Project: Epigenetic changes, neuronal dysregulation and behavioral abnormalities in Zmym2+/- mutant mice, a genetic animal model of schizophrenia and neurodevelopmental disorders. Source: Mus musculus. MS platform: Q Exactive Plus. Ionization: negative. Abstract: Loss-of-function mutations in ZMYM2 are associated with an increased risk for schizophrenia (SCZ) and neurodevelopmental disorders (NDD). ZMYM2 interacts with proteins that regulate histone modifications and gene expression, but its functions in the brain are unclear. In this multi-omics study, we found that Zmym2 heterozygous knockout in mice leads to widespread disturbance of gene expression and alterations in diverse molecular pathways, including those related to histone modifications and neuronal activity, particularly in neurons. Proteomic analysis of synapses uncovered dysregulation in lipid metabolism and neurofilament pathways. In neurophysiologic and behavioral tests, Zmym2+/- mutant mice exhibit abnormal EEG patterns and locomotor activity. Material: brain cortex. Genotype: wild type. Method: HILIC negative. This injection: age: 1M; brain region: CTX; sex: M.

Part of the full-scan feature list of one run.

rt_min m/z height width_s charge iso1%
2.80 89.044 1.9e6 1 - -
2.82 524.279 1.3e7 5 1 28
2.82 480.310 3.1e6 5 1 25
2.82 130.062 2.5e7 12 1 4
2.82 500.279 5.1e6 5 1 30
2.82 124.999 2.4e6 6 - -
2.83 88.040 6.6e7 1 1 4
2.83 478.295 2.7e6 5 1 28
2.83 116.072 1.9e6 2 - -
2.84 88.040 7.7e7 2 - -
2.84 112.052 3.3e6 5 - -
2.84 123.992 2.2e6 6 - -
2.86 124.999 2.3e6 1 1 7
2.86 265.148 2.0e6 4 1 13
2.86 116.072 6.2e6 2 - -
2.86 452.279 2.2e6 5 1 23
2.87 88.040 8.3e7 3 1 3
2.87 89.044 2.6e6 1 - -
2.87 112.052 4.7e6 2 - -
2.88 124.999 2.4e6 2 - -
2.90 112.052 4.5e6 2 1 4
2.91 88.040 7.2e7 4 1 0
2.92 124.999 2.9e6 2 - -
2.93 123.992 2.6e6 2 - -
2.95 116.072 2.5e7 6 1 0
2.97 88.040 2.5e7 2 - -
2.98 123.992 2.6e6 3 - -
2.99 124.999 2.9e6 5 - -
3.00 88.040 1.2e7 4 - -
3.00 88.040 1.0e7 1 - -
3.01 168.963 2.0e6 12 - -
3.01 175.043 1.2e7 45 - -
3.01 154.948 8.4e6 11 - -
3.01 186.974 3.1e6 12 - -
3.03 139.015 1.4e7 167 1 5
3.03 123.992 3.2e6 8 1 4
3.06 182.021 2.1e7 168 1 7
3.06 114.056 1.7e6 2 - -
3.08 282.085 8.7e6 7 1 12
3.09 483.117 3.9e6 9 - -
3.09 128.035 1.6e6 2 - -
3.11 332.268 3.3e6 4 1 14
3.11 128.035 1.8e6 2 - -
3.12 327.234 1.4e8 4 1 23
3.12 331.265 1.5e7 4 - -
3.12 309.280 8.1e6 5 1 23
3.12 283.244 5.2e6 4 1 21
3.12 329.249 4.0e6 5 - -
3.13 135.031 4.6e7 2 - -
3.13 114.056 6.4e6 2 - -
3.14 305.249 1.1e7 5 1 24
3.14 307.265 3.0e6 5 1 23
3.14 303.233 4.0e8 4 1 22
3.14 423.096 2.0e6 7 1 19
3.14 385.237 1.7e6 4 1 22
3.14 259.243 1.6e6 4 1 21
3.15 123.991 2.0e6 1 - -
3.15 92.025 4.4e6 3 - -
3.15 283.264 1.1e8 5 1 19
3.15 114.056 7.5e6 2 - -
3.16 301.218 1.9e6 4 - -
3.17 281.249 2.2e8 4 1 20
3.18 279.233 2.6e7 4 1 20
3.18 148.044 4.7e6 5 1 6
3.18 269.249 2.0e6 4 1 21
3.18 242.080 1.6e6 10 - -
3.19 123.991 1.9e6 3 - -
3.20 92.025 1.0e7 6 - -
3.20 136.028 2.5e6 6 - -
3.20 255.233 2.0e8 4 1 17
3.20 254.221 3.0e6 4 - -
3.21 293.052 3.4e6 6 1 10
3.22 135.031 1.8e8 4 1 6
3.22 253.218 1.6e7 4 - -
3.22 123.992 2.4e6 1 - -
3.22 210.008 2.8e6 4 1 7
3.24 164.072 2.2e7 5 1 10
3.24 248.974 1.1e7 31 1 3
3.24 147.045 3.8e6 5 1 11
3.24 123.992 2.4e6 2 - -
3.26 227.202 3.3e6 4 1 15
3.26 124.999 2.8e6 7 - -
3.28 123.992 2.4e6 2 1 5
3.29 154.948 8.8e6 11 - -
3.29 123.992 2.3e6 7 - -
3.29 168.963 1.7e6 19 - -
3.30 88.040 5.4e6 2 - -
3.30 124.999 2.7e6 2 - -
3.33 172.958 8.2e6 24 - -
3.35 88.040 1.7e7 2 - -
3.38 469.101 1.6e6 7 1 18
3.38 271.062 3.7e6 6 1 12
3.39 267.074 1.1e8 7 1 11
3.39 88.040 2.3e7 5 1 3
3.39 557.138 1.8e6 7 1 22
3.43 154.948 7.1e6 12 - -
3.43 124.999 2.5e6 2 - -
3.46 166.018 3.5e6 6 - -
3.46 123.992 1.8e6 4 - -
3.47 203.083 3.6e6 4 1 11
